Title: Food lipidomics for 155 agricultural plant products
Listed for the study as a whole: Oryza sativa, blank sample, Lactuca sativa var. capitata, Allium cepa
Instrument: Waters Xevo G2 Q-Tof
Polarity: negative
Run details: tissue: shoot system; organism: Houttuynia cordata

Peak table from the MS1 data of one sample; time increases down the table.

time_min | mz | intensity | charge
10.59 | 245.9453 | 3.7e2 | -
10.59 | 101.9341 | 2.2e2 | -
10.59 | 182.8380 | 2.0e2 | -
10.59 | 1059.9420 | 1.6e2 | -
10.59 | 197.8055 | 5.3e2 | -
10.59 | 669.4648 | 2.4e2 | -
10.59 | 204.9387 | 2.1e2 | -
10.59 | 159.8924 | 2.1e2 | -
10.61 | 144.8820 | 5.5e2 | -
10.61 | 324.7078 | 4.2e2 | -
10.61 | 695.6339 | 3.9e2 | -
10.61 | 288.7518 | 2.2e2 | -
10.61 | 300.2115 | 2.0e2 | -
10.61 | 221.8448 | 1.9e2 | -
10.61 | 109.0406 | 8.7e2 | -
10.61 | 1200.9985 | 2.0e2 | -
10.61 | 182.8592 | 1.7e2 | -
10.62 | 405.3357 | 6.8e2 | -
10.62 | 1045.8667 | 3.8e2 | -
10.62 | 160.8377 | 2.6e2 | -
10.62 | 199.8006 | 1.9e2 | -
10.63 | 191.0153 | 4.5e2 | -
10.63 | 133.0155 | 3.6e2 | -
10.64 | 320.7174 | 4.5e2 | -
10.64 | 221.8395 | 3.0e2 | -
10.64 | 121.0388 | 3.2e2 | -
10.64 | 539.4440 | 2.5e2 | -
10.65 | 667.6052 | 4.4e2 | -
10.66 | 123.0534 | 2.2e2 | -
10.66 | 159.9719 | 1.8e2 | -
10.67 | 695.4698 | 2.7e2 | -
10.67 | 136.0537 | 2.6e2 | -
10.67 | 1101.9312 | 1.8e2 | -
10.67 | 698.4805 | 1.8e2 | -
10.68 | 219.8453 | 4.8e2 | -
10.68 | 319.2312 | 3.4e2 | -
10.68 | 693.4480 | 2.5e2 | -
10.68 | 157.0533 | 1.7e2 | -
10.69 | 187.9435 | 3.5e2 | -
10.69 | 106.0405 | 3.0e2 | -
10.69 | 146.9670 | 3.8e2 | -
10.69 | 134.0348 | 3.1e2 | -
10.69 | 119.9472 | 2.3e2 | -
10.69 | 1074.9460 | 1.6e2 | -
10.69 | 697.4886 | 3.9e2 | -
10.70 | 315.1936 | 2.4e2 | -
10.70 | 138.0235 | 2.2e2 | -
10.70 | 695.6281 | 2.1e2 | -
10.70 | 378.3042 | 1.9e2 | -
10.71 | 667.5886 | 2.6e2 | -
10.71 | 299.2010 | 9.2e2 | -
10.71 | 133.0122 | 3.2e2 | -
10.71 | 197.8096 | 3.1e2 | -
10.71 | 320.7160 | 4.8e2 | -
10.71 | 671.4566 | 4.2e2 | -
10.71 | 322.7220 | 3.1e2 | -
10.71 | 137.0311 | 2.6e2 | -
10.72 | 133.0167 | 5.3e2 | -
10.72 | 199.8036 | 3.7e2 | -
10.72 | 221.8428 | 2.5e2 | -
10.72 | 136.0487 | 2.3e2 | -
10.72 | 182.8367 | 1.8e2 | -
10.72 | 377.3072 | 7.5e2 | -
10.72 | 150.0658 | 2.1e2 | -
10.73 | 231.9288 | 2.8e2 | -
10.73 | 139.0055 | 1.8e2 | -
10.74 | 695.4612 | 2.0e2 | -
10.74 | 1045.8594 | 1.8e2 | -
10.75 | 109.0386 | 8.9e2 | -
10.75 | 182.8329 | 2.7e2 | -
10.75 | 160.8924 | 2.4e2 | -
10.76 | 195.8104 | 6.1e2 | -
10.76 | 197.8048 | 6.1e2 | -
10.76 | 231.9334 | 3.6e2 | -
10.76 | 670.4542 | 2.4e2 | -
10.76 | 1003.8829 | 2.1e2 | -
10.76 | 377.2990 | 6.8e2 | -
10.76 | 494.1069 | 2.5e2 | -
10.76 | 405.3346 | 3.6e2 | -
10.76 | 324.7093 | 2.9e2 | -
10.76 | 191.0192 | 2.6e2 | -
10.77 | 344.1846 | 2.5e2 | -
10.77 | 138.0197 | 2.1e2 | -
10.78 | 106.0386 | 4.2e2 | -
10.78 | 142.8829 | 2.9e2 | -
10.78 | 300.2065 | 2.6e2 | -
10.78 | 559.4742 | 1.9e2 | -
10.78 | 299.2044 | 7.1e2 | -
10.78 | 123.0526 | 4.0e2 | -
10.78 | 101.9323 | 1.8e2 | -
10.79 | 378.3061 | 4.1e2 | -
10.79 | 491.3599 | 2.1e2 | -
10.79 | 148.0478 | 1.7e2 | -
10.79 | 322.7140 | 4.8e2 | -
10.79 | 671.4553 | 4.0e2 | -
10.79 | 1004.8731 | 2.4e2 | -
10.79 | 695.4627 | 2.0e2 | -
10.80 | 125.0377 | 2.4e2 | -
10.80 | 134.0340 | 6.2e2 | -
10.80 | 139.0082 | 3.1e2 | -
10.80 | 1061.9258 | 1.7e2 | -
10.81 | 320.7188 | 5.8e2 | -
10.81 | 377.2938 | 3.6e2 | -
10.81 | 107.0250 | 1.9e2 | -
10.81 | 137.0345 | 6.1e2 | -
10.81 | 144.8814 | 5.8e2 | -
10.81 | 197.8074 | 5.0e2 | -
10.81 | 405.3414 | 2.3e2 | -
10.81 | 1073.9082 | 1.9e2 | -
10.82 | 428.6269 | 4.2e2 | -
10.82 | 1102.9521 | 3.2e2 | -
10.82 | 667.6006 | 3.1e2 | -
10.83 | 1074.8976 | 4.6e2 | -
10.84 | 134.0368 | 4.7e2 | -
10.84 | 142.8836 | 4.5e2 | -
10.84 | 145.0526 | 2.1e2 | -
10.84 | 697.4851 | 3.8e2 | -
10.84 | 160.0573 | 1.8e2 | -
10.84 | 219.8455 | 4.1e2 | -
10.85 | 100.9285 | 6.4e2 | -
10.85 | 671.4687 | 4.2e2 | -
10.85 | 137.0311 | 3.4e2 | -
10.85 | 432.6255 | 1.6e2 | -
10.85 | 1074.9148 | 2.0e2 | -
10.86 | 119.9465 | 2.0e2 | -
10.86 | 159.9744 | 1.9e2 | -
10.87 | 107.0237 | 2.1e2 | -
10.87 | 159.9808 | 2.3e2 | -
10.87 | 378.3086 | 1.8e2 | -
10.88 | 300.2132 | 3.9e2 | -
10.88 | 187.9366 | 2.0e2 | -
10.89 | 191.0199 | 4.3e2 | -
10.89 | 737.6480 | 1.9e2 | -
10.90 | 1061.9047 | 7.2e2 | 1
10.90 | 320.7139 | 4.6e2 | -
10.90 | 318.7150 | 4.2e2 | -
10.90 | 255.8241 | 2.7e2 | -
10.90 | 257.8205 | 1.9e2 | -
10.90 | 1073.8908 | 3.6e2 | -
10.91 | 134.0355 | 4.0e2 | -
10.91 | 485.2835 | 3.6e2 | -
10.91 | 101.9345 | 3.4e2 | -
10.91 | 432.6210 | 2.0e2 | -
10.92 | 671.4748 | 7.3e2 | -
10.92 | 123.0200 | 1.5e2 | -
10.92 | 1045.8857 | 2.5e2 | -
10.92 | 191.0179 | 2.5e2 | -
10.92 | 187.9383 | 2.3e2 | -
10.93 | 1062.9228 | 4.1e2 | -
10.93 | 901.7588 | 3.5e2 | 1
10.93 | 324.7099 | 2.3e2 | -
10.93 | 219.8447 | 3.3e2 | -
10.94 | 130.0375 | 2.2e2 | -
10.94 | 119.9468 | 2.0e2 | -
10.94 | 199.8032 | 4.5e2 | -
10.94 | 138.0187 | 2.5e2 | -
10.95 | 322.7053 | 4.2e2 | -
10.96 | 219.8471 | 6.4e2 | -
10.96 | 672.4603 | 5.8e2 | -
10.96 | 322.7189 | 5.2e2 | -
10.96 | 148.0534 | 3.5e2 | -
10.96 | 142.8822 | 3.6e2 | -
10.97 | 951.4930 | 3.5e2 | -
10.98 | 107.0253 | 3.4e2 | -
10.98 | 124.0523 | 3.1e2 | -
10.98 | 1073.9173 | 1.9e2 | -
10.98 | 195.8097 | 6.7e2 | -
10.99 | 187.9397 | 4.6e2 | -
10.99 | 319.2294 | 3.2e2 | -
10.99 | 299.2027 | 8.4e2 | -
10.99 | 182.8357 | 1.9e2 | -
10.99 | 123.0558 | 3.9e2 | -
11.00 | 695.4639 | 4.0e2 | -
11.00 | 669.4649 | 3.5e2 | -
11.00 | 226.8947 | 2.0e2 | -
11.01 | 671.4654 | 3.4e2 | -
11.01 | 221.8453 | 3.1e2 | -
11.01 | 486.2856 | 1.9e2 | -
11.01 | 142.8845 | 4.6e2 | -
11.01 | 191.0185 | 3.1e2 | -
11.01 | 695.6130 | 2.8e2 | -
11.01 | 130.0421 | 1.9e2 | -
11.01 | 300.2108 | 1.7e2 | -
11.01 | 699.4882 | 1.8e2 | -
11.02 | 197.8045 | 4.5e2 | -
11.03 | 144.8776 | 5.4e2 | -
11.03 | 106.0416 | 2.6e2 | -
11.03 | 377.3065 | 3.9e2 | -
11.03 | 320.7204 | 3.7e2 | -
11.03 | 133.0153 | 3.3e2 | -
11.03 | 134.0363 | 2.6e2 | -
11.04 | 669.4572 | 4.6e2 | -
11.04 | 101.9332 | 3.8e2 | -
11.04 | 115.0050 | 2.9e2 | -
11.04 | 737.6533 | 1.7e2 | -
11.04 | 405.3366 | 3.6e2 | -
11.04 | 187.9419 | 3.5e2 | -
11.04 | 127.0533 | 2.2e2 | -
11.04 | 322.7146 | 4.2e2 | -
11.04 | 157.9281 | 1.8e2 | -
11.05 | 1073.9125 | 2.6e2 | -
11.05 | 144.8804 | 7.3e2 | -
11.05 | 191.0213 | 3.0e2 | -
11.06 | 671.4675 | 5.0e2 | -
11.07 | 182.8339 | 3.0e2 | -
11.07 | 221.8401 | 2.0e2 | -
11.07 | 102.9330 | 1.8e2 | -
11.07 | 134.0387 | 1.8e2 | -
11.07 | 696.6461 | 2.2e2 | -
11.07 | 319.2280 | 1.6e2 | -
11.08 | 133.0177 | 2.7e2 | -
11.08 | 231.9301 | 1.9e2 | -
11.09 | 221.8446 | 2.2e2 | -
11.09 | 133.0131 | 4.2e2 | -
11.09 | 300.2069 | 3.3e2 | -
11.09 | 191.0160 | 2.8e2 | -
11.09 | 324.7145 | 2.0e2 | -
11.09 | 148.0513 | 1.8e2 | -
11.09 | 322.7132 | 5.4e2 | -
11.09 | 146.9660 | 5.2e2 | -
11.10 | 136.0498 | 3.0e2 | -
11.11 | 197.8094 | 4.5e2 | -
11.11 | 195.8096 | 3.2e2 | -
11.12 | 669.4602 | 3.2e2 | -
11.12 | 187.9422 | 2.6e2 | -
11.13 | 320.7167 | 4.4e2 | -
11.13 | 221.8458 | 1.5e2 | -
11.13 | 134.8950 | 3.0e2 | -
11.13 | 324.7178 | 2.3e2 | -
11.14 | 106.0403 | 3.1e2 | -
11.14 | 157.0461 | 3.1e2 | -
11.14 | 693.4546 | 2.3e2 | -
11.15 | 671.4695 | 5.6e2 | -
11.15 | 187.9391 | 3.2e2 | -
11.15 | 121.0409 | 2.6e2 | -
11.15 | 146.8794 | 1.6e2 | -
11.16 | 197.8070 | 5.2e2 | -
11.16 | 146.9688 | 3.3e2 | -
11.16 | 405.3338 | 1.8e2 | -
11.17 | 182.8397 | 2.3e2 | -
11.17 | 201.9533 | 2.2e2 | -
11.17 | 219.8437 | 6.2e2 | -
11.17 | 159.9757 | 3.3e2 | -
11.17 | 124.0533 | 3.2e2 | -
11.18 | 324.9596 | 1.6e2 | -
11.19 | 670.4532 | 1.7e2 | -
11.19 | 182.8362 | 1.7e2 | -
11.19 | 670.4390 | 2.8e2 | -
11.20 | 187.9432 | 3.0e2 | -
11.20 | 127.0494 | 2.3e2 | -
11.20 | 320.7171 | 5.7e2 | -
11.20 | 391.3197 | 2.0e2 | -
11.20 | 1101.9335 | 2.0e2 | -
11.20 | 163.0656 | 2.0e2 | -
11.20 | 669.4434 | 3.7e2 | -
11.20 | 134.0315 | 3.6e2 | -
11.20 | 344.1918 | 3.0e2 | -
11.21 | 697.4787 | 2.2e2 | -
11.21 | 447.0925 | 1.6e2 | -
11.21 | 318.7200 | 2.1e2 | -
11.22 | 405.3381 | 2.7e2 | -
11.22 | 695.4756 | 5.0e2 | -
11.23 | 322.7112 | 3.6e2 | -
11.23 | 377.3089 | 4.4e2 | -
11.24 | 124.0524 | 2.1e2 | -
11.24 | 162.8935 | 1.9e2 | -
11.24 | 182.8388 | 3.4e2 | -
11.25 | 669.4338 | 2.8e2 | -
11.25 | 288.7535 | 1.6e2 | -
11.25 | 199.8053 | 3.4e2 | -
11.25 | 187.9423 | 7.5e2 | -
11.25 | 133.0458 | 2.0e2 | -
11.25 | 297.8682 | 2.0e2 | -
11.26 | 1073.9052 | 1.9e2 | 1
11.26 | 221.8460 | 2.8e2 | -
11.27 | 671.4639 | 4.1e2 | -
11.27 | 133.0112 | 3.2e2 | -
11.27 | 111.0081 | 3.0e2 | -
11.27 | 148.0521 | 2.9e2 | -
11.27 | 377.2765 | 2.0e2 | -
11.28 | 162.8390 | 2.0e2 | -
11.28 | 669.4544 | 5.8e2 | -
11.28 | 106.0390 | 2.1e2 | -
11.28 | 559.4843 | 1.9e2 | -
11.29 | 322.7189 | 5.1e2 | -
11.29 | 320.7126 | 4.1e2 | -
11.30 | 319.2264 | 3.0e2 | -
11.30 | 691.4218 | 1.9e2 | -
11.30 | 245.9490 | 1.9e2 | -
11.32 | 127.0521 | 2.1e2 | -
11.32 | 171.0647 | 1.8e2 | -
11.32 | 255.8184 | 1.8e2 | -
11.32 | 697.4788 | 1.6e2 | -
11.32 | 197.8088 | 6.0e2 | -
11.32 | 671.4661 | 4.1e2 | -
11.32 | 191.0195 | 3.2e2 | -
11.32 | 146.8796 | 2.5e2 | -
11.32 | 195.8135 | 4.1e2 | -
11.32 | 405.3390 | 2.9e2 | -
11.32 | 723.6589 | 1.9e2 | -
11.32 | 157.9309 | 1.8e2 | -
11.33 | 146.9674 | 5.1e2 | -
11.33 | 162.8915 | 1.6e2 | -
11.34 | 559.4755 | 2.5e2 | -
11.35 | 697.4878 | 2.0e2 | -
11.35 | 197.8067 | 5.7e2 | -
11.35 | 669.4498 | 3.3e2 | -
11.35 | 378.3094 | 2.6e2 | -
11.36 | 142.8803 | 6.7e2 | -
11.36 | 182.8369 | 2.9e2 | -
11.37 | 671.4782 | 4.0e2 | -
11.37 | 195.8089 | 4.0e2 | -
11.37 | 344.1832 | 3.6e2 | -
11.37 | 319.2308 | 1.8e2 | -
11.38 | 180.8587 | 2.0e2 | -
11.38 | 219.8494 | 5.1e2 | -
11.38 | 320.7192 | 3.2e2 | -
11.39 | 261.8937 | 2.0e2 | -
11.39 | 322.7158 | 6.4e2 | -
11.39 | 695.4649 | 3.8e2 | -
11.39 | 191.0245 | 2.9e2 | -
11.39 | 199.8082 | 2.5e2 | -
11.39 | 324.7098 | 3.0e2 | -
11.39 | 130.0393 | 1.8e2 | -
11.39 | 134.0356 | 1.6e2 | -
11.40 | 937.5333 | 3.3e2 | -
11.40 | 146.8789 | 2.8e2 | -
11.40 | 257.8206 | 1.6e2 | -
11.41 | 142.8852 | 6.1e2 | -
11.41 | 318.7223 | 2.6e2 | -
11.41 | 951.5173 | 2.5e2 | -
11.41 | 430.6244 | 1.9e2 | -
11.41 | 110.0410 | 1.5e2 | -
11.41 | 187.9392 | 2.5e2 | -
11.42 | 485.2817 | 1.9e2 | -
11.42 | 137.0302 | 4.7e2 | -
11.42 | 112.9885 | 2.3e2 | -
11.43 | 121.0416 | 2.2e2 | -
11.43 | 127.0482 | 2.4e2 | -
11.43 | 319.2286 | 2.0e2 | -
11.44 | 101.9336 | 3.3e2 | -
11.44 | 231.9338 | 2.1e2 | -
11.44 | 1101.9463 | 2.2e2 | -
11.44 | 148.0474 | 2.2e2 | -
11.45 | 669.4570 | 4.4e2 | -
11.45 | 146.9642 | 3.3e2 | -
11.45 | 491.3570 | 2.2e2 | -
11.45 | 144.8803 | 6.9e2 | -
11.45 | 195.8114 | 5.2e2 | -
11.45 | 142.8829 | 3.8e2 | -
11.45 | 106.0402 | 2.5e2 | -
11.45 | 159.9775 | 2.0e2 | -
11.45 | 699.4979 | 1.8e2 | -
11.45 | 671.4636 | 6.1e2 | -
11.45 | 136.0541 | 4.6e2 | -
11.45 | 106.0447 | 2.1e2 | -
11.46 | 221.8408 | 2.4e2 | -
11.46 | 1089.9387 | 4.1e2 | -
11.46 | 144.8744 | 3.4e2 | -
11.46 | 182.8388 | 2.6e2 | -
11.47 | 187.9357 | 3.2e2 | -
11.47 | 191.0243 | 2.7e2 | -
11.47 | 672.4770 | 2.3e2 | -
11.48 | 127.0540 | 2.6e2 | -
11.49 | 180.8419 | 8.8e2 | -
11.49 | 119.9463 | 1.9e2 | -
11.49 | 111.0093 | 1.6e2 | -
11.49 | 320.7154 | 4.8e2 | -
11.49 | 133.0132 | 4.7e2 | -
11.49 | 695.4673 | 3.3e2 | 1
11.50 | 123.0565 | 2.4e2 | -
11.50 | 300.2030 | 2.0e2 | -
11.50 | 202.9386 | 1.9e2 | -
11.50 | 694.4614 | 1.7e2 | -
11.50 | 405.3450 | 3.7e2 | -
11.51 | 146.9659 | 4.9e2 | -
11.51 | 1073.9001 | 2.8e2 | -
11.51 | 136.0522 | 1.9e2 | -
11.51 | 191.0161 | 1.9e2 | -
11.52 | 158.8934 | 1.7e2 | -
11.52 | 124.0465 | 3.4e2 | -
11.52 | 697.4742 | 2.8e2 | -
11.52 | 148.0512 | 2.1e2 | -
11.52 | 144.9248 | 2.0e2 | -
11.52 | 199.8003 | 1.8e2 | -
11.53 | 109.0375 | 6.8e2 | -
11.53 | 377.3045 | 4.1e2 | -
11.53 | 115.0049 | 2.6e2 | -
11.53 | 187.9425 | 3.9e2 | -
11.54 | 673.4874 | 2.3e2 | -
11.54 | 133.0150 | 4.2e2 | -
11.54 | 191.0205 | 3.6e2 | -
11.54 | 136.0489 | 2.9e2 | -
11.55 | 672.4579 | 2.8e2 | -
11.55 | 693.4521 | 2.2e2 | -
11.56 | 181.9411 | 2.7e2 | -
11.56 | 116.9302 | 1.5e2 | -
11.56 | 159.9792 | 2.5e2 | -
11.57 | 106.0384 | 2.3e2 | -
11.57 | 231.9306 | 1.8e2 | -
